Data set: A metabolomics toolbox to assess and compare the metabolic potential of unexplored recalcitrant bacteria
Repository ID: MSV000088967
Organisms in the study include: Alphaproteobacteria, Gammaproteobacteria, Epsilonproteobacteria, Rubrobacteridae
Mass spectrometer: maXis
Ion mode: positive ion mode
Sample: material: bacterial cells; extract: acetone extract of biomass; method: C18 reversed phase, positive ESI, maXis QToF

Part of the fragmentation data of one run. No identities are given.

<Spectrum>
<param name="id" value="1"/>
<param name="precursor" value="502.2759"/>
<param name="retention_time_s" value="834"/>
<mz>502.2755 215.1291 199.1332</mz>
<relInt>100 5 13</relInt>
</Spectrum>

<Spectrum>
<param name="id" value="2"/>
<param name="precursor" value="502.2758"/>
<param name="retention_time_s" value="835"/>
<mz>502.2756 215.1279 199.1335</mz>
<relInt>100 5 15</relInt>
</Spectrum>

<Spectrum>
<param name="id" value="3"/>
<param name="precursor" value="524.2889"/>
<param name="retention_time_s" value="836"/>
<mz>524.2886 215.1283 199.1327</mz>
<relInt>100 7 10</relInt>
</Spectrum>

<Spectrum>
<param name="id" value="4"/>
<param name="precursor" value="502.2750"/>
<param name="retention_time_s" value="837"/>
<mz>502.2755 215.1281 200.1369 199.1332</mz>
<relInt>100 9 5 24</relInt>
</Spectrum>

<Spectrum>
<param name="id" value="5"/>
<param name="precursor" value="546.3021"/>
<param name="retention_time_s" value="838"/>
<mz>546.3014 215.1291 199.1331</mz>
<relInt>100 5 21</relInt>
</Spectrum>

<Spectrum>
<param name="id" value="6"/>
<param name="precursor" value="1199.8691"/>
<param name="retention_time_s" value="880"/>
<mz>809.5827 808.5793 807.5765 417.2894 416.2869 415.2834</mz>
<relInt>4 15 27 4 27 100</relInt>
</Spectrum>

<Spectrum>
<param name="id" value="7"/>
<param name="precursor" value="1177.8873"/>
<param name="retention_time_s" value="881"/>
<mz>786.5974 785.5942 767.5831 376.2943 375.2910 358.2837 357.2803 339.2694 247.1706 215.1804</mz>
<relInt>15 25 6 8 29 25 100 6 7 8</relInt>
</Spectrum>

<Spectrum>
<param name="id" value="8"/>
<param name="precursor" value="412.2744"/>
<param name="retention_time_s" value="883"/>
<mz>395.2262 358.2841 357.2805</mz>
<relInt>27 34 100</relInt>
</Spectrum>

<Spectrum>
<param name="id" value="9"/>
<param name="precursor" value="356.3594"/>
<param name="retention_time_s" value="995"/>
<mz>356.3548 299.3156 298.3123 281.3047 280.3015</mz>
<relInt>3 20 100 6 33</relInt>
</Spectrum>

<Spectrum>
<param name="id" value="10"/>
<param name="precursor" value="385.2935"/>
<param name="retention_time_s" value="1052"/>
<mz>385.2934 327.3456 326.3424 308.3314</mz>
<relInt>100 5 19 3</relInt>
</Spectrum>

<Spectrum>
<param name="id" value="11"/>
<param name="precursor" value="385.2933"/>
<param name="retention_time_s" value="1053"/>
<mz>385.2936 327.3463 326.3422 308.3319</mz>
<relInt>100 4 15 3</relInt>
</Spectrum>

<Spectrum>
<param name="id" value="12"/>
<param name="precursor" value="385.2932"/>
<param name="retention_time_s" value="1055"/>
<mz>385.2935 327.3459 326.3425 308.3325</mz>
<relInt>100 4 15 3</relInt>
</Spectrum>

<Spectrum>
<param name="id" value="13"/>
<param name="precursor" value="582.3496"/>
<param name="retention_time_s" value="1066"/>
<mz>582.3486 227.2016 215.1284</mz>
<relInt>100 6 5</relInt>
</Spectrum>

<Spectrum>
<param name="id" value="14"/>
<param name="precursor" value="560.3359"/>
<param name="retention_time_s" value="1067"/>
<mz>560.3363 227.2009</mz>
<relInt>100 7</relInt>
</Spectrum>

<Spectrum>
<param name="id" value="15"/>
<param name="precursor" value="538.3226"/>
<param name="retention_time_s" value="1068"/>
<mz>538.3232 227.2011</mz>
<relInt>100 6</relInt>
</Spectrum>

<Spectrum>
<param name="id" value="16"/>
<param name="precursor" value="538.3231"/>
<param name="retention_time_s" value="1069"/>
<mz>538.3223 265.9620 227.2012</mz>
<relInt>100 5 6</relInt>
</Spectrum>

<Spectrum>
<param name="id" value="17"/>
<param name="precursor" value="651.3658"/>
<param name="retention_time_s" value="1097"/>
<mz>651.3665 649.4434 649.3594 648.8617 351.3013 337.6807 337.1776 115.0876 70.0651</mz>
<relInt>100 3 4 4 2 3 5 3 4</relInt>
</Spectrum>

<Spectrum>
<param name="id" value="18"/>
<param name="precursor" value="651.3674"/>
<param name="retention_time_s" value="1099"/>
<mz>651.3666 648.8597 351.3037 115.0870 70.0648</mz>
<relInt>100 5 5 4 5</relInt>
</Spectrum>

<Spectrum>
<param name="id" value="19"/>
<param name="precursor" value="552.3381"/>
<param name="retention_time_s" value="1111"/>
<mz>552.3389 551.3568</mz>
<relInt>100 6</relInt>
</Spectrum>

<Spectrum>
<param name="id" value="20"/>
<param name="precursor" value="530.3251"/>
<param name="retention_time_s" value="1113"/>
<mz>530.3245</mz>
<relInt>100</relInt>
</Spectrum>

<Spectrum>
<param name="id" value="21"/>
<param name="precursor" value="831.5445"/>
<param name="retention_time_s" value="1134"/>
<mz>831.5450 829.5252 604.5391 603.5353 590.5233 589.5197 240.1003 226.0841 184.0736 182.0580</mz>
<relInt>100 4 14 5 11 5 14 6 18 19</relInt>
</Spectrum>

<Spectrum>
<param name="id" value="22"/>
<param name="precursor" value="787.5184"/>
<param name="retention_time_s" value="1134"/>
<mz>787.5187</mz>
<relInt>100</relInt>
</Spectrum>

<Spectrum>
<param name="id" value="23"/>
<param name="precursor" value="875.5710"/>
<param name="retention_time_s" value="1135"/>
<mz>875.5705</mz>
<relInt>100</relInt>
</Spectrum>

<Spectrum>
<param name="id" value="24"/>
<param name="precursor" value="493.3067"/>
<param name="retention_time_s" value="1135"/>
<mz>493.3068</mz>
<relInt>100</relInt>
</Spectrum>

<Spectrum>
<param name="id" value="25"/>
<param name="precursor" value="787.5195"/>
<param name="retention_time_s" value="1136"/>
<mz>787.5188 651.3696</mz>
<relInt>100 1</relInt>
</Spectrum>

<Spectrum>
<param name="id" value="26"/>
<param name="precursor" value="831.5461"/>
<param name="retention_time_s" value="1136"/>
<mz>831.5450 829.5245 604.5403 590.5239 589.5189 240.1007 226.0840 184.0739 182.0585 168.0417</mz>
<relInt>100 2 4 2 1 4 2 3 3 1</relInt>
</Spectrum>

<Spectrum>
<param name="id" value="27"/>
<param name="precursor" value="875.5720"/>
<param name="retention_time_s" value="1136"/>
<mz>875.5708 815.5369 595.3316</mz>
<relInt>100 1 1</relInt>
</Spectrum>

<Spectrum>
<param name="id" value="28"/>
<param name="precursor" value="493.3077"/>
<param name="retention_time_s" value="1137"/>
<mz>493.3064 307.2644</mz>
<relInt>100 1</relInt>
</Spectrum>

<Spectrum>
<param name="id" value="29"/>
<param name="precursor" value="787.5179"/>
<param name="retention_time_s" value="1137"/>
<mz>787.5183 651.3655</mz>
<relInt>100 1</relInt>
</Spectrum>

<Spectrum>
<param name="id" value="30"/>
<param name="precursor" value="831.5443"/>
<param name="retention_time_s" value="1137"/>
<mz>831.5444 829.5211 604.5380 603.5342 590.5229 589.5208 240.1000 226.0851 184.0738 182.0579</mz>
<relInt>100 2 4 2 2 2 2 2 3 3</relInt>
</Spectrum>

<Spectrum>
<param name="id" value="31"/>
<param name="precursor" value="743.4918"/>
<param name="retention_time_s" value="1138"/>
<mz>743.4921 604.5371 603.5355 577.5210</mz>
<relInt>100 4 11 1</relInt>
</Spectrum>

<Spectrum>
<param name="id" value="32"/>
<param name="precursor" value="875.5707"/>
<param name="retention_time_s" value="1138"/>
<mz>875.5703 815.5352</mz>
<relInt>100 1</relInt>
</Spectrum>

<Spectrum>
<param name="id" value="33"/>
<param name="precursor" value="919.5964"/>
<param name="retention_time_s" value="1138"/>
<mz>919.5982</mz>
<relInt>100</relInt>
</Spectrum>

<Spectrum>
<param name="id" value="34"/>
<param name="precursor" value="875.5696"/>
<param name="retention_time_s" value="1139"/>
<mz>875.5701 815.5363</mz>
<relInt>100 3</relInt>
</Spectrum>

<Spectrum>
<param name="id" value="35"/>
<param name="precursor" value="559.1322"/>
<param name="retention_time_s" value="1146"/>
<mz>559.1320 226.9522</mz>
<relInt>100 5</relInt>
</Spectrum>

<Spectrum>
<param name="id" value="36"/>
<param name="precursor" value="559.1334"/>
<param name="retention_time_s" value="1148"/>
<mz>559.3454 559.1310</mz>
<relInt>24 100</relInt>
</Spectrum>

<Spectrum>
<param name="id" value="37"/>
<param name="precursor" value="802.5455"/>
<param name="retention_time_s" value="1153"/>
<mz>802.5422 309.2787</mz>
<relInt>100 4</relInt>
</Spectrum>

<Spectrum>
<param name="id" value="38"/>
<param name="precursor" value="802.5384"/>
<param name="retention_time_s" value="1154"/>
<mz>802.5419 309.2791</mz>
<relInt>100 6</relInt>
</Spectrum>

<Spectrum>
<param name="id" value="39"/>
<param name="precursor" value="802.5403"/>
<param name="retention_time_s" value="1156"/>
<mz>802.5415 577.5194 309.2780</mz>
<relInt>100 3 6</relInt>
</Spectrum>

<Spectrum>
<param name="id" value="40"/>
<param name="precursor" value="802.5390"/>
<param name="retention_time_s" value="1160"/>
<mz>802.5430 665.4711 309.2793</mz>
<relInt>100 2 4</relInt>
</Spectrum>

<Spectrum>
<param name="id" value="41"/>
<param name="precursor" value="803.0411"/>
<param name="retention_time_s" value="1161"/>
<mz>803.0427 309.2784</mz>
<relInt>100 5</relInt>
</Spectrum>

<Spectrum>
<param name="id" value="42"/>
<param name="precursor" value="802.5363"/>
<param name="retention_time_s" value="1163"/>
<mz>802.5418 309.2797</mz>
<relInt>100 6</relInt>
</Spectrum>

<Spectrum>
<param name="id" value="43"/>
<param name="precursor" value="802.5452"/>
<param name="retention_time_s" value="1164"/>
<mz>802.5416 309.2795</mz>
<relInt>100 6</relInt>
</Spectrum>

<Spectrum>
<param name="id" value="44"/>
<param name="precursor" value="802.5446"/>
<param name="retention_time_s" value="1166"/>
<mz>802.5416 309.2800</mz>
<relInt>100 6</relInt>
</Spectrum>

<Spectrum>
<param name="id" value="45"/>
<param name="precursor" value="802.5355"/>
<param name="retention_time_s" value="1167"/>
<mz>802.5410 309.2782</mz>
<relInt>100 5</relInt>
</Spectrum>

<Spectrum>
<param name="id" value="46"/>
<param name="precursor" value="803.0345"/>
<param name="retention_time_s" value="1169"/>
<mz>803.0424 309.2797</mz>
<relInt>100 3</relInt>
</Spectrum>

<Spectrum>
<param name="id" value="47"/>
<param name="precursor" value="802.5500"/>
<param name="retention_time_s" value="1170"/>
<mz>802.5406 309.2793</mz>
<relInt>100 6</relInt>
</Spectrum>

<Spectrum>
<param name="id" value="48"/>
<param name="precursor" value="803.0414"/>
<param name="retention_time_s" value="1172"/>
<mz>803.0438 309.2782</mz>
<relInt>100 4</relInt>
</Spectrum>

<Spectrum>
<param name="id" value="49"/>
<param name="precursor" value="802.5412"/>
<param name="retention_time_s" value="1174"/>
<mz>802.5437 309.2798</mz>
<relInt>100 6</relInt>
</Spectrum>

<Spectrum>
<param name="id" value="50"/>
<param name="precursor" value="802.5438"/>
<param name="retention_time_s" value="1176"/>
<mz>802.5424 310.2841 309.2787</mz>
<relInt>100 1 5</relInt>
</Spectrum>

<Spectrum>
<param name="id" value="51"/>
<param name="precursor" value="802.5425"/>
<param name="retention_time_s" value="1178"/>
<mz>802.5430 800.5674 310.2829 309.2797</mz>
<relInt>100 2 2 6</relInt>
</Spectrum>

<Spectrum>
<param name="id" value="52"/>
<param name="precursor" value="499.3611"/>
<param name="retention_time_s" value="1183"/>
<mz>499.3605 226.9515 158.9641 90.9765</mz>
<relInt>100 15 8 7</relInt>
</Spectrum>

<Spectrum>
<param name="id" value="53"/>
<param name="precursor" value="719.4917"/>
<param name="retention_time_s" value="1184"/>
<mz>719.4925 717.4785 578.5225 577.5194 70.0648</mz>
<relInt>100 1 2 5 2</relInt>
</Spectrum>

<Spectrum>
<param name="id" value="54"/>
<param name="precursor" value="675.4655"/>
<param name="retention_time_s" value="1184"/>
<mz>675.4657 420.2154</mz>
<relInt>100 6</relInt>
</Spectrum>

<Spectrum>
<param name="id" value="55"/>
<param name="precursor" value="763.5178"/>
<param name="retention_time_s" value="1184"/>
<mz>763.5179 705.6122</mz>
<relInt>100 1</relInt>
</Spectrum>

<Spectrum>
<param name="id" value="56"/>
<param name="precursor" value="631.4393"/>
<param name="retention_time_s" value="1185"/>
<mz>631.4398 394.2636 377.2563 376.2524 226.9533 156.0329 138.0220</mz>
<relInt>100 3 1 7 2 17 7</relInt>
</Spectrum>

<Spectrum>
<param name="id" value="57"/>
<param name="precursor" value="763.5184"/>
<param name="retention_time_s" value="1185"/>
<mz>763.5180 507.2767</mz>
<relInt>100 1</relInt>
</Spectrum>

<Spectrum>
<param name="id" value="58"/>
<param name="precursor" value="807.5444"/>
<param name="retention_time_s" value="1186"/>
<mz>807.5439 551.3029 184.0738</mz>
<relInt>100 1 1</relInt>
</Spectrum>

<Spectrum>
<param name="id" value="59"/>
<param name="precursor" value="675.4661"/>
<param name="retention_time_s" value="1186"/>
<mz>675.4655 421.2189 420.2157 265.9633</mz>
<relInt>100 1 4 1</relInt>
</Spectrum>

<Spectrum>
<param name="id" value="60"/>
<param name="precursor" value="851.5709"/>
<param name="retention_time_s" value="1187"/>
<mz>851.5705 792.5518 595.3310</mz>
<relInt>100 1 1</relInt>
</Spectrum>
